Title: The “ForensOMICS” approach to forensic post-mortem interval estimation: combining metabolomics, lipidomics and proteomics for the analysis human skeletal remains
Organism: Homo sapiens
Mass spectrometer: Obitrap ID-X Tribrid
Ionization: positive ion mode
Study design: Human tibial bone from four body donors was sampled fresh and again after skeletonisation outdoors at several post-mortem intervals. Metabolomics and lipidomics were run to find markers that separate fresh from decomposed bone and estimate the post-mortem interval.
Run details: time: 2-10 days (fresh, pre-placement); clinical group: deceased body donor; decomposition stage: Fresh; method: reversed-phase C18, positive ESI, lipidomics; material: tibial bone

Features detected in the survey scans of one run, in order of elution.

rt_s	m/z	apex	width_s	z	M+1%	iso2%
305	1036.771	2.8e6	3	1	59	-
305	1124.823	2.7e6	3	1	60	24
305	776.577	2.7e6	7	1	38	9
305	1168.850	2.3e6	3	1	69	-
305	876.660	2.3e6	6	1	56	-
305	644.494	2.2e6	3	1	37	-
305	920.686	2.0e6	3	1	53	-
305	964.713	2.0e6	3	1	78	-
305	1008.738	1.9e6	3	1	51	-
305	836.588	1.9e6	2	-	-	-
305	1052.766	1.8e6	3	1	46	-
305	772.615	1.8e6	3	1	48	-
305	1096.792	1.7e6	3	1	50	-
305	670.562	1.7e6	7	-	-	-
305	1140.818	1.7e6	3	1	46	-
305	980.774	1.6e6	15	1	58	-
305	676.551	1.6e6	7	1	41	-
305	1184.844	1.5e6	2	1	56	-
305	728.589	1.4e6	5	-	-	-
305	902.628	1.3e6	2	-	-	-
305	788.610	1.3e6	6	1	49	-
305	880.614	1.2e6	3	-	-	-
305	808.629	1.2e6	7	-	-	-
305	834.614	1.2e6	3	-	-	-
305	865.596	1.2e6	4	-	-	-
305	1006.789	1.1e6	2	1	66	-
305	954.758	1.1e6	6	1	47	-
305	744.585	1.1e6	2	-	-	-
305	923.638	1.1e6	6	2	129	-
305	887.609	1.1e6	3	2	99	-
305	452.395	1.1e6	3	-	-	-
305	510.437	1.1e6	3	-	-	-
305	817.644	1.0e6	5	-	-	-
305	946.153	1.0e6	2	-	-	-
305	573.488	1.0e6	5	-	-	-
305	957.700	1.0e6	2	-	-	-
305	983.716	9.9e5	3	-	-	-
305	627.103	9.8e5	2	3	74	-
305	612.761	9.8e5	7	-	-	-
305	684.563	9.8e5	4	-	-	-
305	810.644	9.8e5	10	-	-	-
305	584.473	9.7e5	6	-	-	-
305	815.078	9.5e5	2	-	-	-
305	651.455	9.2e5	5	-	-	-
305	552.352	9.1e5	2	-	-	-
305	850.639	9.0e5	3	-	-	-
305	775.485	8.9e5	5	2	70	-
305	909.623	8.9e5	4	-	-	-
305	628.500	8.5e5	5	-	-	-
305	717.522	8.2e5	5	-	-	-
305	753.973	8.2e5	2	-	-	-
305	520.333	8.1e5	4	-	-	-
305	880.686	8.0e5	4	1	31	-
305	1008.805	8.0e5	5	-	-	-
305	792.599	7.8e5	5	-	-	-
305	878.637	7.8e5	3	-	-	-
305	983.793	7.8e5	3	-	-	-
305	865.659	7.8e5	3	-	-	-
305	926.726	7.7e5	5	-	-	-
305	995.757	7.3e5	2	-	-	-
305	868.686	7.2e5	3	-	-	-
305	856.649	7.1e5	2	-	-	-
305	803.600	7.1e5	2	-	-	-
305	1004.775	6.9e5	4	-	-	-
305	937.752	6.8e5	4	-	-	-
305	478.976	6.7e5	3	-	-	-
305	797.498	6.6e5	9	-	-	-
305	1022.783	6.5e5	4	-	-	-
305	510.034	6.4e5	4	-	-	-
305	827.597	6.4e5	2	-	-	-
312	836.588	2.2e6	2	-	-	-
312	880.114	2.2e6	2	-	-	-
312	824.660	1.9e6	3	1	48	-
312	902.127	1.7e6	2	-	-	-
312	858.603	1.7e6	2	-	-	-
312	636.780	1.6e6	2	3	59	-
312	822.573	1.4e6	2	-	-	-
312	622.105	1.4e6	5	3	66	-
312	848.661	1.3e6	2	-	-	-
312	628.550	1.2e6	13	1	53	-
312	597.752	1.2e6	2	3	88	-
312	528.406	1.1e6	2	-	-	-
312	378.359	1.1e6	3	-	-	-
312	666.131	1.1e6	2	-	-	-
312	923.637	1.1e6	2	-	-	-
312	651.456	1.0e6	2	-	-	-
312	513.419	1.0e6	2	-	-	-
312	452.395	9.7e5	2	-	-	-
312	643.406	9.7e5	3	-	-	-
312	466.411	9.1e5	2	-	-	-
312	408.369	8.8e5	3	-	-	-
312	780.634	8.8e5	2	-	-	-
312	709.445	8.4e5	3	-	-	-
312	793.064	8.2e5	4	-	-	-
312	510.437	8.0e5	2	-	-	-
312	962.764	7.7e5	3	-	-	-
312	753.973	7.6e5	3	-	-	-
312	819.510	7.6e5	2	2	70	-
312	508.660	7.5e5	5	-	-	-
312	614.448	7.5e5	2	-	-	-
312	850.250	7.2e5	6	-	-	-
312	982.787	7.1e5	10	-	-	-
312	850.676	7.1e5	4	1	47	-
312	866.599	7.1e5	3	-	-	-
312	690.996	7.0e5	9	-	-	-
312	526.395	7.0e5	2	-	-	-
312	665.921	7.0e5	2	-	-	-
312	552.687	6.8e5	5	-	-	-
312	833.638	6.6e5	3	-	-	-
312	731.960	6.5e5	4	-	-	-
312	968.166	6.5e5	2	-	-	-
315	605.475	9.0e5	9	-	-	-
318	631.491	3.4e6	13	1	43	-
318	591.498	3.1e6	17	1	34	-
318	822.072	2.8e6	2	-	-	-
318	843.584	2.8e6	2	-	-	-
318	879.611	2.6e6	4	1	68	-
318	603.460	2.6e6	4	1	28	-
318	573.488	2.4e6	10	1	36	-
318	827.598	2.2e6	2	1	40	-
318	964.712	2.2e6	2	-	-	-
318	1052.765	2.1e6	4	-	-	-
318	1008.739	2.1e6	4	-	-	-
318	790.588	2.0e6	4	-	-	-
318	865.596	1.9e6	2	-	-	-
318	801.583	1.8e6	4	1	58	-
318	901.625	1.8e6	5	2	116	-
318	800.563	1.7e6	3	-	-	-
318	697.526	1.5e6	5	-	-	-
318	946.153	1.5e6	2	-	-	-
318	924.139	1.5e6	4	-	-	-
318	547.472	1.4e6	5	1	24	-
318	815.077	1.3e6	4	-	-	-
318	713.009	1.2e6	2	-	-	-
318	581.478	1.2e6	3	-	-	-
318	703.540	1.2e6	4	-	-	-
318	877.663	1.1e6	4	-	-	-
318	598.504	1.1e6	10	1	55	-
318	837.090	1.0e6	2	-	-	-
318	910.124	1.0e6	3	-	-	-
318	966.714	1.0e6	4	1	72	-
318	829.679	1.0e6	5	1	58	-
318	967.663	9.5e5	4	-	-	-
318	804.606	9.1e5	4	1	22	-
318	540.426	9.1e5	2	-	-	-
318	825.584	8.9e5	4	1	80	-
318	627.437	8.4e5	2	-	-	-
318	985.731	7.6e5	22	1	59	-
318	563.467	7.5e5	6	-	-	-
318	783.569	7.4e5	5	-	-	-
318	1082.804	7.4e5	2	-	-	-
318	383.332	7.0e5	5	-	-	-
318	1038.777	6.9e5	6	-	-	-
318	805.574	6.5e5	3	-	-	-
320	642.530	1.6e6	11	1	41	-
322	647.486	9.1e5	7	1	54	-
323	624.520	1.4e6	16	1	40	-
326	723.541	6.6e5	6	1	41	-
327	696.577	2.7e6	14	1	43	-
327	673.500	1.3e6	17	-	-	-
327	782.613	9.2e5	18	-	-	-
327	472.437	8.0e5	6	-	-	-
330	799.559	2.9e6	3	-	-	-
330	668.546	2.5e6	9	1	42	-
330	992.744	2.4e6	6	-	-	-
330	1080.798	2.0e6	4	1	69	-
330	1124.824	2.0e6	4	1	61	-
330	880.114	1.9e6	3	-	-	-
330	1168.850	1.8e6	4	-	-	-
330	816.641	1.6e6	4	-	-	-
330	840.655	1.6e6	5	1	43	-
330	876.660	1.5e6	15	-	-	-
330	823.648	1.4e6	16	-	-	-
330	848.661	1.4e6	7	1	57	-
330	902.127	1.4e6	5	-	-	-
330	1052.767	1.3e6	3	-	-	-
330	1037.775	1.3e6	5	-	-	-
330	615.488	1.1e6	3	-	-	-
330	1140.819	1.1e6	4	1	68	-
330	1096.793	1.1e6	4	-	-	-
330	820.630	1.1e6	19	-	-	-
330	728.589	1.0e6	3	-	-	-
330	880.614	9.3e5	12	-	-	-
330	965.714	9.3e5	4	-	-	-
330	946.153	8.6e5	4	-	-	-
330	887.610	8.3e5	4	1	61	-
330	628.500	6.9e5	3	-	-	-
330	674.504	6.6e5	8	-	-	-
331	821.570	2.4e6	3	-	-	-
331	850.676	1.2e6	10	1	68	-
331	866.098	1.2e6	3	-	-	-
331	732.547	1.2e6	12	-	-	-
331	878.670	1.1e6	5	1	46	-
331	862.675	1.0e6	3	-	-	-
331	780.634	9.2e5	3	-	-	-
331	709.446	9.1e5	3	-	-	-
331	769.601	8.7e5	10	-	-	-
331	598.086	8.2e5	2	-	-	-
331	968.167	8.0e5	5	-	-	-
331	538.011	7.8e5	3	-	-	-
